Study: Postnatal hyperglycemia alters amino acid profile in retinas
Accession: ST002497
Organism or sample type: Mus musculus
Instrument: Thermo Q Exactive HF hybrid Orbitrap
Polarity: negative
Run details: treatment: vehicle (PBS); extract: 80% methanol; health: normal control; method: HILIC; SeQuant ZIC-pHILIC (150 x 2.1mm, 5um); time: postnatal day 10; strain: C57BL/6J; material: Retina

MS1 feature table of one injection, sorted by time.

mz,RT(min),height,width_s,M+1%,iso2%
94.9918,10.27,1.6e4,126,-,-
220.0482,10.27,1.6e4,15,-,-
132.8990,10.27,1.5e4,16,-,-
236.9767,10.29,2.7e4,12,-,-
130.0498,10.29,2.5e4,18,-,-
274.9512,10.29,2.2e4,12,-,-
204.0038,10.29,2.0e4,10,-,-
214.9947,10.31,1.3e5,14,4,38
378.0977,10.31,4.4e4,16,-,-
82.9530,10.31,4.0e4,10,-,-
274.9809,10.31,1.7e4,10,-,-
226.9356,10.33,4.8e4,10,-,-
257.8188,10.33,2.9e4,10,-,-
168.0269,10.33,2.6e4,11,-,-
239.0297,10.33,2.0e4,10,-,-
185.0117,10.35,3.2e4,16,-,-
255.8217,10.35,3.1e4,7,-,-
191.0665,10.35,2.0e4,26,-,-
229.0571,10.35,1.7e4,14,-,-
97.0031,10.38,1.1e5,14,-,-
179.0177,10.38,7.2e4,13,-,-
241.0186,10.38,3.7e4,13,-,-
219.0106,10.38,3.0e4,10,-,-
337.0625,10.38,2.9e4,10,-,-
371.1364,10.38,1.8e4,10,-,-
315.0805,10.38,1.5e4,11,-,-
203.0529,10.40,6.8e4,13,-,-
284.9827,10.40,3.3e4,12,-,-
331.0530,10.40,1.6e4,9,-,-
127.8961,10.43,5.2e4,41,-,-
194.9390,10.43,2.5e4,15,-,-
173.9565,10.43,2.3e4,17,-,-
134.9719,10.43,2.1e4,13,-,-
124.9997,10.43,1.8e4,16,-,-
125.8991,10.45,1.4e5,51,-,-
664.1181,10.45,8.8e4,19,23,5
125.8979,10.45,8.3e4,50,-,-
90.9702,10.45,8.1e4,158,-,-
162.9590,10.45,5.5e4,12,-,-
256.0492,10.45,4.2e4,32,-,-
93.0177,10.45,4.0e4,49,-,-
122.9664,10.45,3.8e4,15,-,-
228.9311,10.45,3.8e4,13,-,-
243.0457,10.45,2.2e4,12,-,-
355.0880,10.45,1.7e4,10,-,-
347.0253,10.48,1.1e5,10,13,-
239.1144,10.48,7.6e4,17,10,-
188.9385,10.48,5.1e4,12,-,-
194.9903,10.48,3.6e4,15,-,-
184.9670,10.48,3.2e4,15,-,-
166.9564,10.48,3.0e4,13,-,-
154.9463,10.48,2.8e4,13,-,-
94.9965,10.48,2.6e4,20,-,-
211.0829,10.48,2.5e4,10,-,-
212.8340,10.48,2.2e4,18,-,-
221.8000,10.48,1.8e4,15,-,-
72.9919,10.48,1.8e4,41,-,-
327.0566,10.48,1.7e4,18,-,-
256.9910,10.48,1.6e4,15,-,-
365.0358,10.50,9.4e4,10,11,-
94.9625,10.50,3.4e4,25,-,-
331.5548,10.50,3.1e4,16,-,-
344.1097,10.50,2.7e4,15,-,-
364.0520,10.50,2.3e4,10,-,-
302.0725,10.50,2.1e4,9,-,-
223.7976,10.50,1.8e4,16,-,-
156.9420,10.50,1.8e4,19,-,-
217.0323,10.50,1.5e4,10,-,-
239.0767,10.53,7.2e4,22,9,-
172.0718,10.53,4.8e4,16,-,-
214.8321,10.53,2.2e4,40,-,-
382.0626,10.53,1.7e4,14,-,-
186.0776,10.53,1.5e4,27,-,-
206.0484,10.55,1.8e4,14,-,-
431.1037,10.55,1.7e4,19,-,-
405.1245,10.55,1.5e4,12,-,-
189.0872,10.58,1.3e5,14,10,-
390.0195,10.58,4.7e4,12,-,-
195.1002,10.58,3.1e4,12,-,-
435.1354,10.58,2.7e4,12,-,-
373.0555,10.58,2.5e4,15,-,-
399.0947,10.58,2.3e4,6,-,-
542.0544,10.58,2.1e4,11,-,-
299.0244,10.58,2.1e4,9,-,-
203.8335,10.58,1.8e4,11,-,-
141.0158,10.58,1.5e4,26,-,-
282.0650,10.60,5.7e4,24,12,-
369.0843,10.60,2.4e4,8,-,-
520.0210,10.60,1.9e4,13,-,-
395.0637,10.60,1.7e4,9,-,-
737.0839,10.60,1.6e4,9,-,-
715.1015,10.63,6.9e4,14,26,-
542.1141,10.63,5.1e4,11,-,-
512.1036,10.63,3.9e4,12,-,-
443.1211,10.63,2.9e4,10,-,-
210.0329,10.63,2.2e4,22,-,-
413.1106,10.63,2.2e4,9,-,-
616.0606,10.63,1.6e4,9,-,-
405.0883,10.63,1.6e4,15,-,-
355.0514,10.63,1.5e4,10,-,-
401.0570,10.65,1.5e5,18,13,-
254.6973,10.65,9.3e4,13,25,-
766.1088,10.65,7.7e4,15,-,-
586.1406,10.65,6.8e4,13,21,-
161.0081,10.65,6.4e4,23,-,-
170.9959,10.65,3.5e4,18,-,-
379.0155,10.65,3.1e4,14,-,-
753.0863,10.65,2.7e4,13,-,-
548.1013,10.65,1.9e4,12,-,-
218.0299,10.65,1.7e4,33,-,-
91.0051,10.65,1.7e4,44,-,-
365.0529,10.65,1.5e4,12,-,-
116.9274,10.68,5.4e4,37,-,-
353.0889,10.68,2.9e4,13,-,-
383.0999,10.68,2.6e4,14,-,-
163.0615,10.68,2.6e4,9,-,-
194.9050,10.68,2.5e4,20,-,-
107.0432,10.68,1.9e4,25,-,-
165.0771,10.68,1.8e4,21,-,-
148.0505,10.68,1.8e4,27,-,-
399.0414,10.68,1.7e4,10,-,-
536.0672,10.70,1.1e5,13,14,-
300.0391,10.70,4.8e4,18,-,-
445.9807,10.70,3.0e4,7,-,-
88.9868,10.70,1.7e4,21,-,-
502.0103,10.70,1.6e4,15,-,-
381.5425,10.70,1.5e4,14,-,-
556.0935,10.73,4.0e4,13,24,-
528.0918,10.73,2.9e4,17,-,-
149.0444,10.73,2.8e4,28,-,-
229.1300,10.73,2.7e4,13,-,-
767.1121,10.73,1.9e4,19,-,-
189.0395,10.73,1.5e4,24,-,-
119.0338,10.75,6.8e4,28,-,-
309.1090,10.75,3.7e4,18,-,-
220.0278,10.75,3.5e4,18,-,-
537.0990,10.75,3.4e4,17,-,-
94.9959,10.75,3.4e4,77,-,-
192.9898,10.75,2.6e4,9,-,-
272.0442,10.75,1.9e4,23,-,-
89.0384,10.75,1.7e4,34,-,-
444.0325,10.75,1.6e4,15,-,-
474.0921,10.75,1.5e4,20,-,-
143.0338,10.78,3.8e4,42,-,-
520.0721,10.78,3.3e4,17,35,-
72.0078,10.78,1.5e4,25,-,-
522.0879,10.80,1.5e5,9,17,-
107.0351,10.80,1.3e5,9,-,-
206.0298,10.80,1.3e5,38,10,-
345.9378,10.80,1.2e5,19,12,-
346.1697,10.80,1.2e5,13,12,-
74.0235,10.80,7.4e4,21,-,-
396.0604,10.80,5.0e4,15,-,-
93.0177,10.80,4.2e4,54,-,-
486.0559,10.80,3.6e4,12,-,-
87.0439,10.80,3.4e4,44,-,-
204.0327,10.80,3.4e4,25,-,-
131.0363,10.80,2.5e4,18,-,-
91.0388,10.80,2.5e4,28,-,-
253.0309,10.80,1.9e4,31,-,-
157.0498,10.80,1.7e4,21,-,-
397.0790,10.80,1.5e4,15,-,-
603.1589,10.83,1.3e5,12,16,-
499.1072,10.83,6.8e4,13,20,-
298.0356,10.83,6.0e4,17,-,-
131.0337,10.83,5.4e4,22,-,-
242.0512,10.83,4.3e4,16,-,-
470.0607,10.83,3.0e4,9,-,-
310.1140,10.83,2.7e4,9,-,-
232.0820,10.83,2.6e4,21,-,-
501.1253,10.83,2.2e4,14,-,-
338.0728,10.83,2.2e4,6,-,-
303.1246,10.83,2.0e4,10,-,-
164.0498,10.83,1.8e4,14,-,-
146.0447,10.85,1.1e5,18,-,-
202.0712,10.85,6.6e4,13,-,-
236.0042,10.85,6.4e4,16,-,-
148.0321,10.85,2.8e4,41,-,-
99.0439,10.85,1.6e4,15,-,-
298.1139,10.88,1.5e5,14,11,-
231.0979,10.88,6.3e4,12,-,-
226.0479,10.88,6.1e4,16,-,-
160.0426,10.88,5.5e4,19,-,-
124.9997,10.88,5.3e4,12,-,-
208.9850,10.88,4.4e4,13,-,-
309.0936,10.88,3.8e4,10,-,-
152.9947,10.88,3.5e4,13,-,-
118.0263,10.88,3.2e4,12,-,-
167.0104,10.88,2.0e4,17,-,-
317.1113,10.88,1.7e4,12,-,-
436.1584,10.88,1.5e4,10,-,-
105.9347,10.90,1.3e5,80,-,-
139.9834,10.90,1.2e5,13,-,-
608.1954,10.90,8.9e4,13,26,-
218.0662,10.90,7.7e4,19,-,-
334.1252,10.90,6.8e4,10,-,-
241.0715,10.90,6.2e4,14,-,-
78.9578,10.90,6.2e4,18,-,-
274.1769,10.90,5.7e4,14,-,-
168.0420,10.90,4.9e4,18,-,-
357.0459,10.90,4.9e4,18,-,-
307.1141,10.90,4.4e4,25,-,-
315.0880,10.90,4.1e4,12,-,-
367.1048,10.90,3.0e4,13,-,-
739.2647,10.90,2.9e4,12,-,-
307.0667,10.90,2.7e4,12,-,-
297.0774,10.90,2.7e4,9,-,-
355.1004,10.90,2.2e4,13,-,-
268.1034,10.90,1.7e4,13,-,-
192.9874,10.90,1.7e4,15,-,-
114.9351,10.92,1.5e5,54,-,-
328.0773,10.92,1.4e5,18,14,-
346.0887,10.92,1.2e5,9,19,-
242.0792,10.92,3.4e4,16,-,-
411.1645,10.92,2.8e4,11,-,-
137.0345,10.92,2.0e4,9,-,-
168.0170,10.92,1.6e4,9,-,-
97.0269,10.95,1.4e5,13,-,-
518.2347,10.95,5.7e4,10,-,-
649.3043,10.95,4.1e4,9,-,-
196.8658,10.95,3.3e4,21,-,-
186.0187,10.95,2.9e4,15,-,-
110.0711,10.95,2.5e4,15,-,-
337.0896,10.95,1.8e4,9,-,-
523.2707,10.97,1.3e5,9,-,-
654.3406,10.97,8.6e4,9,-,-
304.0783,10.97,7.6e4,16,-,-
300.1197,10.97,4.2e4,19,-,-
93.0446,10.97,3.8e4,16,-,-
330.0939,10.97,3.5e4,9,-,-
362.0773,10.97,3.5e4,9,-,-
461.7654,10.97,2.3e4,10,-,-
302.0996,10.97,1.8e4,14,-,-
363.0738,11.00,1.4e5,10,16,-
89.0362,11.00,9.6e4,16,-,-
322.0888,11.00,8.4e4,15,-,-
241.0113,11.00,6.6e4,16,-,-
262.1285,11.00,5.3e4,10,-,-
131.0677,11.00,4.3e4,19,-,-
285.1315,11.00,3.5e4,17,-,-
270.0648,11.00,3.0e4,19,-,-
924.2421,11.00,2.8e4,9,-,-
173.0445,11.00,2.7e4,20,-,-
212.8339,11.00,2.5e4,21,-,-
214.0437,11.02,8.7e4,18,-,-
432.1272,11.02,5.6e4,14,-,-
155.0581,11.02,4.0e4,18,-,-
416.2008,11.02,3.2e4,10,-,-
154.0962,11.02,3.0e4,7,-,-
785.4113,11.02,2.9e4,10,-,-
341.1496,11.02,2.6e4,21,-,-
135.0440,11.02,2.5e4,27,-,-
164.9809,11.02,2.0e4,13,-,-
116.9333,11.05,7.7e4,51,-,-
349.0409,11.05,7.6e4,10,-,-
437.1635,11.05,7.3e4,8,-,-
222.8625,11.05,5.8e4,28,-,-
311.1287,11.05,3.6e4,21,-,-
88.0693,11.05,3.3e4,12,-,-
88.0093,11.05,3.2e4,15,-,-
699.3022,11.05,2.7e4,8,-,-
130.0077,11.05,2.3e4,7,-,-
154.0270,11.05,2.2e4,12,-,-
121.0395,11.07,1.2e5,21,-,-
568.2332,11.07,7.4e4,8,-,-
162.0690,11.07,3.0e4,12,-,-
88.9867,11.07,2.6e4,11,-,-
373.0386,11.09,7.6e4,8,-,-
386.1461,11.09,7.2e4,10,-,-
255.0763,11.09,6.6e4,13,-,-
838.1358,11.09,5.4e4,5,-,-
277.0584,11.09,4.5e4,10,-,-
222.8613,11.09,3.4e4,30,-,-
174.3885,11.09,3.2e4,14,-,-
175.6615,11.09,3.0e4,11,-,-
91.0388,11.09,2.3e4,17,-,-
443.1407,11.09,2.2e4,24,-,-
92.0463,11.12,1.1e5,12,-,-
174.8978,11.12,7.9e4,14,-,-
175.1501,11.12,6.6e4,12,-,-
228.0805,11.12,4.9e4,12,-,-
562.1785,11.12,4.2e4,8,-,-
175.1907,11.12,4.2e4,12,-,-
371.0828,11.16,1.4e5,19,-,-
322.0210,11.16,1.2e5,11,-,-
238.0198,11.16,1.2e5,16,-,-
215.1142,11.16,6.9e4,11,-,-
115.4436,11.16,2.5e4,16,-,-
174.3857,11.16,1.8e4,15,-,-
350.0489,11.18,1.3e5,12,-,-
253.0017,11.18,7.5e4,24,-,-
102.0184,11.18,6.5e4,53,-,-
125.0166,11.18,6.1e4,12,-,-
99.0439,11.18,4.5e4,21,-,-
127.0025,11.18,3.7e4,10,-,-
227.1029,11.18,3.5e4,30,-,-
133.8856,11.18,2.7e4,20,-,-
505.1060,11.21,6.9e4,13,-,-
299.0312,11.21,4.2e4,13,-,-
787.1172,11.21,2.5e4,11,-,-
87.0438,11.21,2.2e4,8,-,-
425.0539,11.23,1.3e5,11,-,-
201.0203,11.23,8.7e4,21,-,-
461.7681,11.23,5.3e4,32,-,-
88.0107,11.23,4.3e4,21,-,-
279.0763,11.23,3.5e4,30,-,-
393.0482,11.23,2.1e4,9,-,-
364.0883,11.25,1.3e5,11,-,-
231.0616,11.25,1.0e5,13,-,-
365.1350,11.25,6.3e4,24,-,-
471.0702,11.25,4.4e4,24,-,-
550.0689,11.28,1.4e5,9,-,-
379.0686,11.28,1.1e5,16,-,-
226.2671,11.28,4.6e4,30,-,-
186.9983,11.31,4.3e4,22,-,-
115.4426,11.31,3.9e4,29,-,-
78.2935,11.31,3.5e4,14,-,-
335.0948,11.31,2.9e4,18,-,-
681.1214,11.34,1.3e5,13,-,-
316.0340,11.34,1.2e5,19,-,-
278.9981,11.34,1.1e5,21,-,-
126.0274,11.34,9.2e4,21,-,-
482.1081,11.34,8.7e4,12,-,-
125.9768,11.34,8.6e4,21,-,-
123.9301,11.34,8.5e4,15,-,-
272.9994,11.34,6.7e4,24,-,-
125.8988,11.34,6.4e4,13,-,-
123.9887,11.34,6.2e4,18,-,-
123.6268,11.34,5.3e4,11,-,-
124.0251,11.34,5.2e4,18,-,-
353.5398,11.34,4.9e4,32,-,-
279.3405,11.34,4.7e4,19,-,-
123.9093,11.34,4.4e4,18,-,-
123.8813,11.34,4.2e4,19,-,-
124.1307,11.34,4.1e4,21,-,-
187.1079,11.34,3.9e4,18,-,-
95.9676,11.34,3.8e4,13,-,-
328.0583,11.34,2.4e4,24,-,-
81.9519,11.37,9.5e4,21,-,-
253.0131,11.37,6.5e4,12,-,-
124.3861,11.37,6.5e4,18,-,-
503.0432,11.37,5.1e4,9,-,-
305.9815,11.37,5.0e4,16,-,-
298.0234,11.37,4.5e4,18,-,-
157.1301,11.37,4.4e4,33,-,-
186.9973,11.37,4.3e4,30,-,-
88.3855,11.37,3.9e4,34,-,-
69.8356,11.37,3.4e4,32,-,-
106.9796,11.39,1.4e5,16,-,-
314.0661,11.39,1.2e5,15,-,-
123.9060,11.39,1.1e5,15,-,-
124.1056,11.39,1.0e5,16,-,-
521.0333,11.39,9.4e4,18,-,-
793.0712,11.39,9.3e4,9,-,-
207.9889,11.39,8.6e4,27,-,-
806.1358,11.39,7.2e4,12,-,-
128.0062,11.39,7.2e4,18,-,-
279.3430,11.39,5.4e4,33,-,-
123.9097,11.39,5.4e4,13,-,-
905.0622,11.39,5.1e4,29,-,-
271.0797,11.39,4.9e4,18,-,-
253.0216,11.39,4.3e4,12,-,-
100.5637,11.39,4.1e4,22,-,-
88.3861,11.39,3.6e4,16,-,-
261.0724,11.42,1.0e5,12,-,-
204.0505,11.42,8.8e4,15,-,-
123.9862,11.42,6.7e4,15,-,-
122.9983,11.42,5.3e4,13,-,-
272.0720,11.42,5.1e4,13,-,-
153.5314,11.42,4.6e4,8,-,-
121.0397,11.42,4.2e4,24,-,-
100.5627,11.42,4.0e4,15,-,-
133.8862,11.42,3.5e4,35,-,-
78.2932,11.42,2.6e4,43,-,-
248.9524,11.45,1.4e5,13,-,-
250.0182,11.45,7.5e4,12,-,-
101.0708,11.45,5.4e4,11,-,-
628.5166,11.45,4.6e4,48,-,-
123.6277,11.45,4.3e4,9,-,-
367.9900,11.45,2.9e4,11,-,-
272.0885,11.47,1.1e5,21,-,-
308.0802,11.47,9.6e4,16,-,-
222.8653,11.47,7.0e4,34,-,-
306.1723,11.47,6.0e4,21,-,-
396.0182,11.47,5.4e4,24,-,-
196.0534,11.47,4.5e4,6,-,-
69.8357,11.47,2.6e4,21,-,-
334.0445,11.47,2.5e4,9,-,-
292.0582,11.50,9.5e4,14,-,-
124.1063,11.50,4.7e4,12,-,-
254.0335,11.50,2.9e4,10,-,-
229.0436,11.50,2.5e4,10,-,-
382.1003,11.52,1.4e5,10,-,-
167.0427,11.52,8.3e4,21,-,-
101.0596,11.52,3.8e4,14,-,-
109.0395,11.55,9.8e4,20,-,-
163.0614,11.55,4.7e4,20,-,-
536.0893,11.55,2.9e4,7,-,-
256.2357,11.55,1.6e4,8,-,-
286.1470,11.57,1.9e4,8,-,-
